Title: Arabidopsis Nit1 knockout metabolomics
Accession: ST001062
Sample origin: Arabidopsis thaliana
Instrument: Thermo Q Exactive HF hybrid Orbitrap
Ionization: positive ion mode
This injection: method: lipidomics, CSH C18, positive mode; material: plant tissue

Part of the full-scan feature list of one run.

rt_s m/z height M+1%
267 142.0042 3.1e5 -
267 214.1091 3.7e5 -
268 163.1331 1.6e6 -
268 767.5082 1.4e6 51
268 366.2644 1.1e6 -
268 325.2209 7.5e5 12
268 350.2548 7.2e5 -
268 242.1210 5.0e5 -
268 247.1668 4.2e5 -
268 763.4783 3.3e5 -
268 214.0710 3.2e5 -
268 862.5727 3.8e6 52
268 762.5536 3.7e6 51
268 436.3427 1.0e6 -
268 771.5044 9.9e5 54
268 770.5788 7.1e5 51
268 666.5466 6.7e5 44
268 867.5282 6.0e5 -
268 903.5651 5.7e5 49
268 563.4682 5.7e5 32
268 209.0811 5.0e5 -
268 478.3899 4.8e5 41
268 790.5848 4.7e5 -
268 561.4884 4.4e5 -
268 308.2077 3.2e5 -
269 236.1679 1.5e6 -
269 531.4086 1.7e6 39
269 200.0741 6.6e5 -
269 791.4826 4.6e5 -
269 630.5105 6.1e5 38
269 919.5591 3.7e5 -
270 881.5228 3.5e6 60
270 788.5468 1.4e6 55
270 726.5071 1.0e6 -
270 791.5550 9.7e5 -
270 903.4904 9.4e5 82
270 599.5047 7.9e5 43
270 906.6164 7.5e5 -
270 785.4708 5.4e5 -
270 729.5056 5.1e5 -
270 1048.7219 4.7e5 -
270 868.5931 4.3e5 -
270 951.5854 3.9e5 -
270 191.0706 3.7e5 -
270 698.5005 3.7e5 -
270 585.4523 3.6e5 -
270 848.6383 3.2e5 -
270 191.1326 1.7e6 -
270 143.8732 1.4e6 -
270 191.1381 1.1e6 -
270 970.6479 1.1e6 75
270 834.6235 9.5e5 46
270 143.8769 9.2e5 -
270 191.3833 7.7e5 -
270 144.1241 6.0e5 -
270 191.3889 5.2e5 -
270 467.2777 4.5e5 -
270 626.5365 4.2e5 -
270 186.8762 3.9e5 -
270 144.1276 3.8e5 -
271 424.7943 9.4e5 46
271 417.2407 4.9e5 -
271 860.6278 3.3e5 -
271 397.3471 3.1e6 27
271 429.3732 6.8e5 -
271 967.5788 3.3e5 -
271 491.2770 3.3e5 -
272 601.5194 2.6e6 55
272 878.5781 2.4e6 43
272 786.5052 2.0e6 54
272 784.5565 1.5e6 56
272 861.5515 1.2e6 -
272 476.4103 9.4e5 45
272 806.5779 7.8e5 62
272 909.5003 7.6e5 68
272 228.1052 6.2e5 -
272 727.5125 5.1e5 -
272 445.3682 4.8e5 -
272 646.4263 4.1e5 -
272 812.5815 3.9e5 -
272 806.5339 3.7e5 -
272 774.5645 1.1e6 -
272 796.5964 3.1e6 60
272 217.0890 1.0e6 -
272 219.0478 8.1e5 -
272 206.0896 7.5e5 -
273 713.4978 4.2e5 -
273 688.4915 3.6e6 42
273 309.2427 1.8e6 -
273 563.4678 1.6e6 41
274 571.4720 3.6e6 35
274 337.2741 3.4e6 22
274 385.3470 2.3e6 -
274 192.1372 1.6e6 -
274 192.1424 9.5e5 -
274 192.3883 6.5e5 -
274 311.2586 1.2e6 -
274 756.1749 2.5e6 -
274 125.0000 1.3e6 -
275 184.0736 3.5e6 -
275 936.6426 2.2e6 -
275 304.2127 1.7e6 -
275 233.1536 2.5e6 -
275 233.4048 1.6e6 -
275 762.3085 1.5e6 -
275 787.5828 6.1e5 -
276 233.1607 1.2e6 -
276 216.0956 1.0e6 -
277 573.4883 3.5e6 46
277 782.1697 1.9e6 -
277 788.6272 1.2e6 -
277 937.5869 3.6e6 57
277 891.5644 1.7e6 -
277 688.4919 1.6e6 -
277 786.5308 1.5e6 -
279 782.7046 1.5e6 -
279 826.5957 1.4e6 -
279 214.0780 1.4e6 -
279 599.5039 7.6e5 -
279 144.1749 5.3e5 -
279 570.5106 2.0e6 54
279 750.5645 1.3e6 -
279 802.5457 3.4e5 -
279 337.2740 3.7e6 32
279 413.8017 1.5e6 -
279 198.8976 9.6e5 -
279 806.5306 8.7e5 -
279 153.8721 3.7e5 -
279 199.1431 3.5e5 -
280 198.6409 3.1e6 -
280 597.4877 3.0e6 45
280 963.6041 2.4e6 52
280 198.6468 2.0e6 14
280 777.5525 1.7e6 -
280 198.8917 1.6e6 -
280 815.5064 8.2e5 -
280 793.5670 7.3e5 -
280 339.2902 6.8e5 -
280 821.5887 1.4e6 -
280 137.3696 3.7e5 -
280 279.1510 3.6e5 -
281 766.5640 5.0e5 -
281 160.0229 4.9e5 -
281 718.5387 2.1e6 43
281 324.2173 1.7e6 -
281 601.5194 1.2e6 38
281 743.4847 9.8e5 -
281 186.1355 4.1e5 -
281 359.3158 3.8e5 -
281 301.1415 3.2e5 -
282 790.5597 1.3e6 48
282 258.0980 4.2e5 -
282 951.5855 4.1e5 -
282 179.1388 3.6e5 -
282 436.3427 3.5e5 -
282 304.2158 3.1e5 -
282 179.1433 3.1e5 -
282 217.0889 9.4e5 -
282 159.0305 7.4e5 -
282 773.5320 3.9e5 -
283 698.5001 3.5e6 47
283 736.4906 2.3e6 44
283 874.6402 7.6e5 57
283 233.1123 5.7e5 -
283 214.1054 5.2e5 -
283 170.0967 3.2e5 -
283 212.0744 3.3e5 -
284 573.4876 3.2e6 43
284 178.6287 3.2e6 -
284 178.8743 2.0e6 -
284 178.8794 1.3e6 -
284 769.5575 7.4e5 -
284 202.1487 5.2e5 -
284 801.6121 4.3e5 -
284 967.5805 3.7e5 -
284 202.3940 3.3e5 -
284 202.1429 8.2e5 -
284 901.5467 5.0e5 -
284 179.1252 4.3e5 -
285 185.1328 2.5e6 -
285 185.3782 1.8e6 -
285 599.5030 1.8e6 49
285 185.3835 1.1e6 -
285 740.8920 5.0e5 -
285 185.6292 3.7e5 -
285 214.0996 9.1e5 -
286 886.6170 4.2e5 -
286 754.5386 2.9e6 41
286 860.6027 6.7e5 -
286 827.6279 3.5e5 -
286 359.3161 3.3e5 -
286 854.5761 3.2e6 48
286 989.6184 2.1e6 64
286 837.5496 1.8e6 59
286 885.5529 1.2e6 43
286 986.6694 9.0e5 -
286 704.5198 6.5e5 -
286 907.5599 5.1e5 -
286 800.6556 3.5e5 -
287 641.5147 2.3e6 49
